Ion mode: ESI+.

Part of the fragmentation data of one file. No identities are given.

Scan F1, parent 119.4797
m/z: 66.020,68.983,70.066,84.960
Height: 6,17,7,100

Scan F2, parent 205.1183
m/z: 58.066,71.069,72.081,84.045,84.081,86.097,102.128,103.132,110.072,112.052,116.072,118.087,129.104,134.097,136.063,137.065,152.058,156.078
Height: 4,4,19,7,36,9,100,5,8,4,3,9,11,11,88,3,6,5

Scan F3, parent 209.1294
m/z: 56.050,59.050,70.066,72.081,84.081,86.061,86.097,88.076,98.097,100.076,102.128,110.072,123.012,128.108,134.097,136.063,144.994
Height: 15,77,100,15,29,12,8,77,13,87,81,7,89,16,9,72,12

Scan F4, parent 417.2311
m/z: 59.050,70.066,88.076,100.076,102.128,123.012,136.063,232.063,233.066
Height: 7,8,7,8,6,8,5,100,6

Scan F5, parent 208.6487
m/z: 56.050,59.050,70.066,72.081,84.081,86.061,86.097,88.076,98.097,100.076,102.128,110.072,123.012,128.108,134.097,136.063,144.994
Height: 15,77,100,15,29,12,8,77,13,87,81,7,89,16,9,72,12

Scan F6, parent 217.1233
m/z: 56.050,70.066,71.069,72.081,84.045,84.081,86.061,86.097,102.128,103.132,110.072,128.108,134.097,136.063,144.994,152.058,156.078
Height: 10,100,4,15,3,29,10,8,81,4,7,18,9,72,12,5,4

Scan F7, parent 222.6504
m/z: 70.066,100.076,102.128,123.012,210.081,211.084
Height: 4,3,3,3,100,7

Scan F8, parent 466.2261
m/z: 70.066,100.076,102.128,123.012,210.081,211.084,232.063,233.066,441.137
Height: 4,3,3,3,100,7,53,4,14

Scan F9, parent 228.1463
m/z: 56.050,70.066,71.069,72.081,84.081,86.061,86.097,98.097,102.128,103.132,110.072,124.015,128.108,134.097,136.063,152.058,156.078,166.057
Height: 10,100,4,15,29,10,8,13,81,4,7,5,16,9,72,5,4,5

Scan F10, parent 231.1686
m/z: 56.050,70.066,71.069,72.081,84.045,84.081,86.061,86.097,101.079,102.128,103.132,110.072,128.108,134.097,136.063,144.994,152.058,156.078
Height: 10,100,4,15,3,29,10,8,3,81,4,7,18,9,72,12,5,4

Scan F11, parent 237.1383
m/z: 70.066,100.076,102.128,123.012,210.081,211.084,232.063,233.066
Height: 4,3,3,3,100,7,53,4

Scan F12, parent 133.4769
m/z: 66.020,68.983,70.066,84.081,84.960
Height: 6,17,7,27,100

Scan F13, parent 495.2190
m/z: 56.050,70.066,72.081,84.081,86.061,86.097,98.097,102.128,110.072,118.087,128.108,134.097,136.063,152.058,254.045,268.106,404.195,463.118
Height: 10,100,15,29,10,8,13,81,7,7,18,9,72,5,6,12,7,6

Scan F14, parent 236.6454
m/z: 70.066,100.076,102.128,123.012,210.081,211.084,232.063,233.066
Height: 4,3,3,3,100,7,53,4

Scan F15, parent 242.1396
m/z: 70.066,100.076,102.128,123.012,210.081,211.084,232.063,233.066
Height: 4,3,3,3,100,7,53,4

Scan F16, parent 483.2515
m/z: 56.050,59.050,70.066,72.081,84.081,86.061,86.097,88.076,98.097,100.076,102.128,110.072,123.012,128.108,134.097,136.063,268.106,404.195
Height: 15,77,100,15,29,13,10,77,13,87,81,7,89,18,9,72,12,7

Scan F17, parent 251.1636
m/z: 70.066,100.076,102.128,123.012,210.081,211.084,232.063,233.066
Height: 4,3,3,3,100,7,53,4

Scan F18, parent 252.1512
m/z: 70.066,100.076,102.128,123.012,210.081,211.084,232.063,233.066
Height: 4,3,3,3,100,7,53,4

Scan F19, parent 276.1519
m/z: 70.066,100.076,102.128,123.012,210.081,211.084,232.063,233.066
Height: 4,3,3,3,100,7,53,4

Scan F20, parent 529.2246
m/z: 70.066,100.076,102.128,123.012,210.081,211.084,232.063,233.066,441.137
Height: 4,3,3,3,100,7,53,4,14

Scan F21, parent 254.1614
m/z: 59.050,70.066,88.076,100.076,102.128,123.012,136.063,232.063,233.066
Height: 7,8,7,8,6,8,5,100,6

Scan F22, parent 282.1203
m/z: 56.050,70.066,72.081,84.081,86.061,86.097,98.097,102.128,110.072,124.015,128.108,134.097,136.063,144.994,152.058,166.057,254.045,268.106
Height: 10,100,15,29,10,8,13,81,7,5,16,9,72,12,5,5,6,12

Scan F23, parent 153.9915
m/z: 66.020,68.983,70.066,84.081,84.960
Height: 6,17,7,27,100

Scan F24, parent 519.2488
m/z: 56.050,70.066,72.081,84.045,84.081,86.061,86.097,102.128,110.072,118.087,128.108,134.097,136.063,152.058,254.045,268.106,404.195,463.119
Height: 10,100,13,6,25,11,7,72,6,10,17,8,59,5,7,10,5,6

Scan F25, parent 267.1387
m/z: 70.066,100.076,102.128,123.012,210.081,211.084,232.063,233.066
Height: 4,3,3,3,100,7,53,4

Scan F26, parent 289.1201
m/z: 70.066,100.076,102.128,123.012,210.081,211.084,232.063,233.066
Height: 4,3,3,3,100,7,53,4

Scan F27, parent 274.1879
m/z: 56.050,70.066,72.081,84.081,86.061,86.097,98.097,102.128,110.072,118.087,124.015,128.108,134.097,136.063,152.058,166.057,254.045,268.106
Height: 10,100,15,29,10,8,13,81,7,7,5,16,9,72,5,5,6,12

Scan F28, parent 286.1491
m/z: 56.050,70.066,72.081,84.081,86.061,86.097,98.097,102.128,110.072,124.015,128.108,134.097,136.063,152.058,156.078,166.057,254.045,268.106
Height: 10,100,15,29,10,8,13,81,7,5,16,9,72,5,4,5,6,12

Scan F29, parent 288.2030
m/z: 56.050,70.066,72.081,84.045,84.081,86.061,86.097,102.128,103.132,110.072,118.087,128.108,134.097,136.063,152.058,156.078,254.045,268.106
Height: 10,100,15,5,29,10,8,81,4,7,7,16,9,72,5,4,6,12

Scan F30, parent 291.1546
m/z: 70.066,100.076,102.128,123.012,210.081,211.084,232.063,233.066
Height: 4,3,3,3,100,7,53,4
